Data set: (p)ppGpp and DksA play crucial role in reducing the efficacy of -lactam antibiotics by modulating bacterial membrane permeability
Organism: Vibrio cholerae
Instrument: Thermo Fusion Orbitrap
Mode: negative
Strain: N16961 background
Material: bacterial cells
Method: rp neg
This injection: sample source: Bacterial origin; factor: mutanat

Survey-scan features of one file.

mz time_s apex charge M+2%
275.9189 769 3.0e3 - -
96.9694 771 3.6e4 - -
146.9828 771 3.0e3 - -
192.9934 773 3.0e4 - -
132.0300 773 4.5e3 - -
348.8595 773 4.1e3 - -
136.9835 773 2.8e3 - -
130.9790 773 2.5e3 - -
133.0141 774 3.5e3 - -
169.0869 774 3.1e3 - -
136.8630 776 1.7e4 - -
318.9298 776 5.0e3 - -
164.9984 776 4.9e3 - -
146.9439 776 2.7e3 - -
181.0717 778 4.0e3 - -
232.9446 778 3.4e3 - -
307.8562 778 3.4e3 - -
146.0457 778 2.6e3 - -
208.9415 780 4.2e3 - -
101.0242 781 3.3e4 - -
185.1183 781 4.8e3 - -
392.8685 781 3.8e3 - -
327.8593 781 3.5e3 - -
90.9926 783 1.5e4 - -
91.0137 783 1.3e4 - -
150.9468 783 3.5e3 - -
111.0086 783 3.2e3 - -
179.0349 785 3.9e3 - -
354.9454 785 3.7e3 - -
403.5560 785 2.6e3 - -
196.9439 787 1.4e4 - -
314.9140 787 5.0e3 - -
298.8876 787 3.9e3 - -
174.8289 789 5.1e3 - -
306.9241 789 3.2e3 - -
376.9037 789 3.1e3 - -
91.0144 790 1.6e4 - -
114.9896 790 7.6e3 - -
106.9929 790 5.6e3 - -
147.9700 790 4.0e3 - -
435.8573 790 3.9e3 - -
255.2332 790 2.8e3 - -
124.0402 792 5.8e3 - -
361.8725 792 4.7e3 - -
217.8502 792 3.4e3 - -
204.9246 794 5.2e3 - -
183.9143 794 4.3e3 - -
440.9118 794 4.0e3 - -
438.8741 794 3.5e3 - -
418.8894 794 3.5e3 - -
140.0352 794 2.5e3 - -
90.9926 796 1.2e4 - -
409.0063 796 4.7e3 - -
245.9505 796 4.5e3 - -
218.9315 796 3.7e3 - -
298.9437 796 3.1e3 - -
180.8996 798 3.6e4 - -
197.8898 798 3.1e4 - -
216.8771 798 2.2e4 - -
170.8708 798 2.1e4 - -
102.9486 798 2.0e4 - -
136.8630 798 1.7e4 - -
136.9097 798 1.6e4 - -
224.9088 798 1.4e4 - -
241.8992 798 1.3e4 - -
307.8562 798 1.3e4 - -
188.9331 798 1.2e4 - -
163.9287 798 1.2e4 - -
141.8679 798 1.1e4 - -
182.8966 798 1.1e4 - -
185.8657 798 1.0e4 - -
144.9432 798 8.6e3 - -
248.8872 798 7.2e3 - -
123.9463 798 6.7e3 - -
114.9896 798 6.4e3 - -
316.8746 798 6.0e3 - -
226.9093 798 4.7e3 - -
216.8803 798 3.8e3 - -
262.9118 798 3.6e3 - -
85.0293 798 3.4e3 - -
248.9226 798 3.4e3 - -
197.8079 799 1.1e4 - -
344.9114 799 3.4e3 - -
381.9254 799 3.2e3 - -
221.9029 799 3.1e3 - -
156.0301 799 2.7e3 - -
185.1183 799 2.5e3 - -
101.0242 801 3.6e4 - -
115.0147 805 4.8e3 - -
73.0293 805 3.9e3 - -
244.9856 807 4.5e3 - -
348.9284 807 3.1e3 - -
90.9928 808 1.5e4 - -
354.9455 808 4.2e3 - -
222.9848 808 3.4e3 - -
227.9668 808 2.9e3 - -
378.8969 808 2.7e3 - -
208.9366 810 9.4e3 - -
91.2349 810 7.9e3 - -
112.0038 810 4.1e3 - -
364.8963 810 4.0e3 - -
249.9050 810 3.7e3 - -
181.0716 810 3.6e3 - -
256.8222 810 3.4e3 - -
88.9879 812 4.1e3 - -
133.0141 812 3.4e3 - -
203.8444 812 3.0e3 - -
232.9445 812 2.9e3 - -
140.0352 812 2.7e3 - -
364.9353 814 5.3e3 - -
172.0978 814 3.3e3 - -
257.9191 815 3.9e3 - -
123.0198 815 2.9e3 - -
440.9119 815 2.7e3 - -
208.9365 817 8.1e3 - -
94.9948 817 4.0e3 - -
155.0348 819 3.0e3 - -
169.0505 819 2.6e3 - -
229.9374 819 2.5e3 - -
372.9018 821 4.3e3 - -
365.8836 821 4.1e3 - -
181.9471 821 3.5e3 - -
220.8452 821 3.0e3 - -
91.0299 821 2.1e3 - -
238.9571 822 4.5e3 - -
212.9292 822 2.8e3 - -
215.0098 826 2.7e3 - -
196.9439 828 1.4e4 - -
199.0976 828 3.3e3 - -
156.0665 830 2.9e3 - -
456.8788 831 3.6e3 - -
